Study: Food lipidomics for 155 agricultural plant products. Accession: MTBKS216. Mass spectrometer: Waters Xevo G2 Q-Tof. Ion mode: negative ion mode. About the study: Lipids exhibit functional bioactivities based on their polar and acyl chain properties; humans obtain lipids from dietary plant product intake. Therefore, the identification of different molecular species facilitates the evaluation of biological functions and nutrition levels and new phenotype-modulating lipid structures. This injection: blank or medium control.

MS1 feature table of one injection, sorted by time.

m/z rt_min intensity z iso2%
123.905 14.02 1.2e2 - -
234.755 14.03 2.3e2 - -
341.050 14.03 2.1e2 - -
184.914 14.03 3.6e2 - -
203.938 14.03 1.7e2 - -
180.972 14.04 2.0e2 - -
324.707 14.04 1.5e2 - -
162.984 14.04 1.3e2 - -
102.946 14.04 1.2e2 - -
144.881 14.04 2.2e2 - -
187.857 14.05 3.5e2 - -
141.872 14.05 1.7e2 - -
174.957 14.05 2.4e2 - -
318.715 14.06 1.0e2 - -
187.864 14.07 3.5e2 - -
178.975 14.07 2.1e2 - -
280.813 14.07 8.9e1 - -
141.867 14.07 1.9e2 - -
208.895 14.07 9.4e1 - -
252.996 14.08 1.8e2 - -
162.836 14.08 2.8e2 - -
178.982 14.08 2.1e2 - -
144.884 14.08 1.6e2 - -
137.008 14.08 1.5e2 - -
102.946 14.09 1.9e2 - -
187.858 14.10 4.0e2 - -
182.958 14.10 3.1e2 - -
166.907 14.10 2.4e2 - -
256.954 14.10 1.2e2 - -
142.878 14.10 3.5e2 - -
320.710 14.11 3.6e2 - -
228.979 14.11 1.7e2 - -
274.736 14.11 1.3e2 - -
162.841 14.12 2.6e2 - -
170.876 14.12 1.8e2 - -
276.737 14.12 1.6e2 - -
107.026 14.12 1.3e2 - -
194.080 14.13 2.6e2 - -
174.957 14.13 2.0e2 - -
136.864 14.13 2.8e2 - -
320.719 14.13 2.3e2 - -
260.933 14.13 1.3e2 - -
123.054 14.14 2.6e2 - -
206.972 14.14 2.9e2 - -
341.049 14.15 1.5e2 - -
166.907 14.15 2.9e2 - -
184.918 14.15 2.2e2 - -
164.835 14.15 1.6e2 - -
123.901 14.15 1.3e2 - -
137.009 14.17 2.3e2 - -
142.880 14.17 1.2e2 - -
144.881 14.17 2.1e2 - -
143.864 14.17 1.4e2 - -
210.899 14.17 1.0e2 - -
430.619 14.17 1.0e2 - -
168.906 14.18 1.9e2 - -
203.940 14.18 2.4e2 - -
107.024 14.18 9.3e1 - -
228.979 14.18 2.6e2 - -
232.760 14.18 2.5e2 - -
295.042 14.18 2.5e2 - -
278.742 14.18 2.3e2 - -
178.977 14.18 1.8e2 - -
126.879 14.18 1.2e2 - -
274.745 14.19 1.2e2 - -
190.926 14.19 9.7e1 - -
212.941 14.19 8.8e1 - -
136.861 14.19 2.6e2 - -
187.863 14.20 2.7e2 - -
169.877 14.20 2.0e2 - -
174.954 14.20 1.2e2 - -
123.053 14.20 2.0e2 - -
146.939 14.20 2.3e2 - -
276.739 14.21 3.3e2 - -
320.713 14.21 2.7e2 - -
299.000 14.21 1.9e2 - -
168.884 14.21 1.2e2 - -
322.714 14.22 2.8e2 - -
232.764 14.22 2.6e2 - -
106.041 14.22 2.3e2 - -
205.937 14.22 1.2e2 - -
212.898 14.23 1.6e2 - -
206.974 14.23 3.2e2 - -
178.980 14.23 2.9e2 - -
224.900 14.23 1.1e2 - -
228.983 14.24 2.5e2 - -
136.861 14.24 2.0e2 - -
142.883 14.24 1.7e2 - -
144.883 14.24 1.6e2 - -
160.840 14.25 3.1e2 - -
136.864 14.25 3.0e2 - -
102.946 14.25 2.4e2 - -
320.721 14.25 2.3e2 - -
134.986 14.25 1.9e2 - -
146.964 14.25 1.5e2 - -
168.903 14.25 2.7e2 - -
178.976 14.25 2.4e2 - -
341.044 14.25 1.8e2 - -
106.038 14.25 3.7e2 - -
121.043 14.25 9.1e1 - -
324.719 14.26 1.0e2 - -
183.927 14.27 1.0e2 - -
141.871 14.27 1.8e2 - -
299.003 14.27 1.6e2 - -
123.054 14.27 1.0e2 - -
221.839 14.27 1.5e2 - -
166.909 14.28 2.9e2 - -
146.879 14.28 1.4e2 - -
187.860 14.28 2.1e2 - -
146.939 14.28 1.4e2 - -
144.886 14.28 1.4e2 - -
206.969 14.29 3.9e2 - -
203.939 14.29 2.4e2 - -
276.745 14.29 2.7e2 - -
214.883 14.29 1.4e2 - -
278.736 14.30 1.8e2 - -
178.977 14.30 3.1e2 - -
164.838 14.31 3.8e2 - -
189.857 14.31 3.8e2 - -
141.869 14.31 2.8e2 - -
143.865 14.31 2.0e2 - -
234.756 14.31 1.8e2 - -
205.940 14.31 1.3e2 - -
241.893 14.31 1.2e2 - -
341.051 14.32 3.1e2 - -
174.952 14.32 2.1e2 - -
320.715 14.32 2.0e2 - -
322.708 14.32 2.8e2 - -
184.920 14.32 2.2e2 - -
232.767 14.32 1.7e2 - -
142.880 14.32 1.6e2 - -
109.037 14.33 3.6e2 - -
322.718 14.34 2.4e2 - -
205.940 14.35 1.6e2 - -
106.038 14.35 1.4e2 - -
230.959 14.35 2.1e2 - -
182.839 14.35 1.0e2 - -
340.843 14.36 8.5e1 - -
141.865 14.36 2.2e2 - -
324.717 14.36 1.9e2 - -
206.972 14.36 3.1e2 - -
144.879 14.37 3.2e2 - -
178.980 14.37 2.5e2 - -
122.894 14.37 1.9e2 - -
189.855 14.38 3.5e2 - -
278.735 14.38 1.8e2 - -
184.917 14.38 1.9e2 - -
168.884 14.38 1.4e2 - -
276.740 14.38 3.9e2 - -
256.955 14.38 3.7e2 - -
162.834 14.38 2.0e2 - -
162.842 14.40 3.0e2 - -
123.057 14.40 1.6e2 - -
295.040 14.40 1.6e2 - -
137.006 14.41 1.8e2 - -
166.906 14.41 1.6e2 - -
102.947 14.41 1.4e2 - -
208.895 14.41 1.1e2 - -
322.712 14.41 3.4e2 - -
203.940 14.42 2.6e2 - -
143.860 14.42 2.5e2 - -
168.886 14.42 1.9e2 - -
184.952 14.42 1.6e2 - -
187.862 14.43 2.5e2 - -
162.980 14.43 2.4e2 - -
324.704 14.43 1.1e2 - -
276.734 14.44 3.6e2 - -
102.950 14.44 2.6e2 - -
182.956 14.45 1.4e2 - -
166.909 14.46 2.3e2 - -
206.974 14.47 3.2e2 - -
136.909 14.47 1.0e2 - -
187.865 14.48 3.6e2 - -
214.876 14.48 3.3e2 - -
219.845 14.48 1.4e2 - -
164.839 14.48 3.0e2 - -
